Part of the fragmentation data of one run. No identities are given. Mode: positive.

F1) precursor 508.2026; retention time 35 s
mz,intensity
120.081,100
166.086,98
167.089,11
329.089,10
149.060,8
121.083,7
145.049,5
131.045,5
279.033,4

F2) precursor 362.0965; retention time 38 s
mz,intensity
203.053,100
127.039,43
145.050,22
185.043,14
191.040,12
347.091,12
85.028,11
146.023,9
128.043,8
182.032,7
155.027,7
158.997,7

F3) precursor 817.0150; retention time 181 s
mz,intensity
419.004,100
421.001,87
422.998,24
420.007,14
422.004,11
221.017,7
238.984,7
240.981,3
424.004,2
223.016,2
417.996,2
326.982,1
424.997,1

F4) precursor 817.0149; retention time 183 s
mz,intensity
419.003,100
421.000,96
422.999,21
420.007,14
422.004,11
238.984,9
221.018,8
240.983,4
423.995,3
223.015,3
418.919,2
422.932,2
222.024,1
424.983,1

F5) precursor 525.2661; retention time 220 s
mz,intensity
525.266,100
412.183,44
306.145,19
349.149,18
413.187,13
223.111,12
307.128,9
377.151,8
217.081,8
220.109,8
402.209,6
335.121,6
350.146,6
378.149,6
196.096,5
352.151,5
334.139,5
342.215,5
86.097,4
466.222,4
184.094,4
444.223,4

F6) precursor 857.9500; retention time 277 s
mz,intensity
245.113,100
583.325,36
827.432,22
455.266,17
584.330,12
439.182,11
246.121,9
342.178,9
395.267,8
356.143,7
734.379,7
833.447,7
296.196,6
456.267,6
355.159,6
828.435,5
555.344,5
396.272,5
472.292,5
148.063,5
496.299,4
409.171,4
294.105,4
810.401,4
771.406,4
314.184,4
815.418,4
395.156,3

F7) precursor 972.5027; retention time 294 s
mz,intensity
475.222,100
583.322,63
227.103,46
326.173,42
869.461,25
833.433,23
476.229,22
584.325,20
455.268,16
834.445,16
439.179,15
734.375,14
887.481,12
338.138,12
477.223,11
342.184,11
249.124,10
395.264,10
409.174,9
635.303,9
199.108,9
770.389,9
870.458,9
603.288,9
472.294,9
809.421,7
496.313,7
803.439,6

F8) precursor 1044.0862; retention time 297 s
mz,intensity
245.113,100
827.433,38
583.324,29
828.431,15
584.324,12
246.117,10
455.263,10
355.164,8
342.181,8
865.475,8
373.171,8
472.286,7
1032.603,7
356.150,7
200.137,4
555.333,4
308.193,4
638.345,4
585.330,4
926.492,4
456.269,4
1033.620,4
866.482,4
486.262,3
933.535,3
829.425,2
764.428,2
409.248,2

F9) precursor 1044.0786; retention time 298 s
mz,intensity
245.114,100
827.434,37
583.324,32
584.329,21
455.267,19
828.428,19
638.348,12
865.472,9
246.114,8
829.425,8
342.181,7
682.395,7
355.158,6
1032.608,6
472.300,6
308.198,6
356.145,5
314.184,5
456.269,5
486.269,4
620.336,4

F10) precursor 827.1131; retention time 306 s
mz,intensity
583.324,100
227.103,97
326.169,70
475.221,69
455.263,48
342.179,41
638.349,38
249.126,37
336.155,34
296.196,29
809.419,29
584.331,24
354.165,24
197.128,22
555.329,21
169.132,21
537.300,20
199.107,19
472.293,19
150.057,18
409.243,18
306.143,17
639.352,17
476.225,16
308.198,16
390.186,16
810.425,14
620.343,14

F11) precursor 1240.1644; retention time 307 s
mz,intensity
475.222,100
1057.538,61
583.324,45
1058.542,36
326.173,26
227.101,25
476.224,23
1032.610,17
584.324,13
1059.544,12
455.269,11
603.283,10
1033.605,9
638.349,9
908.488,9
477.217,7
809.421,7
336.157,5
199.108,5
472.295,5
409.247,5
973.495,5
1156.598,5
342.182,4
909.486,4
933.538,4
974.503,4
437.205,4

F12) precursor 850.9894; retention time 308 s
mz,intensity
437.203,100
169.133,71
231.170,62
338.135,59
409.209,59
441.308,47
550.288,41
211.144,36
438.205,33
183.149,28
86.098,24
324.228,18
607.309,16
197.127,16
410.211,15
551.291,13
679.367,13
711.395,12
735.912,12
442.313,12
631.338,11
339.137,11
232.174,10
616.843,10
461.271,9
170.136,9
630.840,9
310.212,9

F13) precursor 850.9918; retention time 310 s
mz,intensity
437.205,100
409.208,54
231.169,43
550.285,42
169.134,41
338.136,40
211.143,37
441.307,35
183.150,30
438.204,22
735.909,13
86.098,12
324.225,12
197.129,11
630.842,11
510.800,11
607.300,10
410.212,10
442.311,10
461.259,10
617.344,9
551.294,8
711.390,8
339.139,8
722.418,7
824.484,7
511.296,7
736.913,7

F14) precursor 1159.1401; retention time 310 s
mz,intensity
475.222,100
1057.539,52
1058.543,34
227.103,31
583.323,30
326.171,28
476.225,22
1032.607,12
1059.543,12
603.283,12
584.330,12
865.480,11
638.352,11
1033.620,9
342.183,8
908.491,8
455.265,7
477.223,7
809.420,6
308.195,6
866.486,6
199.110,5
249.126,5
409.244,5
327.178,5
1156.611,5
228.106,5
933.542,5

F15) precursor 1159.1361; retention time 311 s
mz,intensity
475.223,100
1057.541,54
326.171,39
583.322,37
227.102,33
1058.537,31
476.225,24
584.329,14
603.282,13
1032.610,12
455.272,12
638.356,12
249.126,12
865.475,11
477.221,9
908.492,9
1059.531,9
342.180,8
909.491,8
1033.623,7
472.295,7
1156.616,6
866.477,6
327.182,6
585.277,6
809.420,6
308.192,6
228.135,6

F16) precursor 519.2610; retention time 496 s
mz,intensity
519.261,100
307.109,15
363.176,14
251.048,9
308.115,4

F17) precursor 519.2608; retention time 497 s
mz,intensity
519.263,100
363.169,14
307.107,10
251.048,8
364.177,5

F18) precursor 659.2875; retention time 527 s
mz,intensity
659.288,100
365.105,12

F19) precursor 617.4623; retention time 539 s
mz,intensity
540.005,100
617.458,82
558.015,39
477.990,37
475.993,23
393.969,23
415.970,21
413.977,20
455.988,17
331.950,11
351.959,10
289.947,9
353.953,7
352.942,6
287.950,6
329.958,6
373.963,6
291.935,5
371.967,5
248.978,5
457.986,5
411.984,5
311.951,4
269.940,4
125.986,4
285.951,4
414.969,4
274.934,3

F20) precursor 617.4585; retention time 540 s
mz,intensity
540.006,100
617.460,84
558.016,33
475.996,25
393.971,24
477.987,23
415.969,14
455.989,14
413.976,12
351.961,11
331.956,7
289.943,6
247.934,5
391.978,5
477.931,5
349.962,5
375.962,4
541.001,4
333.959,4
435.980,4
311.954,4
269.938,4
245.934,4
395.970,4
353.961,4

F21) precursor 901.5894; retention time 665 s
mz,intensity
901.595,100
765.500,6
533.330,5
591.367,5
417.253,5
87.045,5
649.419,5
475.288,5
708.462,4
157.122,4
899.154,4

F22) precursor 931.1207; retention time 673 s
mz,intensity
931.121,100
475.291,5
765.487,4
823.546,3
307.261,3
928.650,3
707.465,3
929.165,3
365.099,3
649.417,3
87.043,3
849.569,3
881.578,3
591.375,3
901.591,2

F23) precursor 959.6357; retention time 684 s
mz,intensity
959.638,100
649.417,6
591.375,5
475.290,5
957.679,4
708.461,4
87.044,3
533.328,3
765.499,3
957.154,3
823.551,3
417.244,3
707.451,3
881.585,2
940.636,2

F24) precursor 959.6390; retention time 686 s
mz,intensity
959.634,100
957.164,8
765.487,6
591.373,5
533.328,4
365.107,4
957.671,4
117.093,4
707.456,4
592.370,3
823.545,3

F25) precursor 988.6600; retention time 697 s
mz,intensity
988.659,100
765.508,6
533.331,5
649.412,5
986.673,4
591.374,4
986.181,4
365.107,4
87.045,4
881.583,4
824.544,4
707.456,3
475.293,3
99.080,3

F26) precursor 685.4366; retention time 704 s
mz,intensity
685.436,100
135.004,1

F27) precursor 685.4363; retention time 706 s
mz,intensity
685.436,100

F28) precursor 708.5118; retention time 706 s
mz,intensity
607.393,100
551.328,90
663.453,87
495.265,71
608.395,45
664.457,36
552.333,34
496.268,20
439.202,11
609.396,9
665.459,8
553.335,7
708.512,3
551.250,2
497.280,2
705.467,2
440.201,2
663.309,2
686.448,2
383.136,2
705.528,2
666.461,1
706.480,1
686.116,1

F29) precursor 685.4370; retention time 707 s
mz,intensity
685.436,100

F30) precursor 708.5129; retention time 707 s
mz,intensity
663.455,100
607.392,95
551.328,90
495.265,59
664.459,42
608.398,40
552.332,30
496.269,22
439.206,13
665.461,9
553.334,9
609.401,8
440.209,4
610.400,3
708.517,3
383.142,3
495.181,2
497.250,2
687.457,2
705.469,2
607.284,2
705.805,2
686.786,2
663.263,2
203.054,2
551.229,2

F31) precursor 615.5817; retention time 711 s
mz,intensity
615.580,100

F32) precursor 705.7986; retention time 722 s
mz,intensity
705.799,100
607.385,8
551.325,7
591.384,6
176.064,5
495.271,5
690.794,5
690.121,4
663.454,4
132.985,4
365.105,4
423.265,3

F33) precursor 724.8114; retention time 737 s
mz,intensity
724.812,100
685.442,40
686.443,24
394.239,5

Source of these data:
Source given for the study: food fermentation metagenome
MS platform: maXis
Study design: Untargeted metabolomics survey of fermented liquids, beverages and infant formulas from the Global FoodOmics project, extracted with ethanol. The runs cover many different food types with no treatment design; blanks and standard mixes are included.
Preparation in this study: Standard ethanol extraction; C18 reversed-phase UHPLC, Bruker maXis Impact QTOF, positive polarity LC-MS/MS.
This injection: food category: Milk_beverage_with_nonfat_dry_milk_and_low_calorie_sweetener_water_added_flavors_other_than_chocolate; material: Maeil dairy drink; extract: ethanol; method: C18 RP-UHPLC, positive polarity, maXis Impact
Project: GFOP - Food - Plate18 fermentedLQ
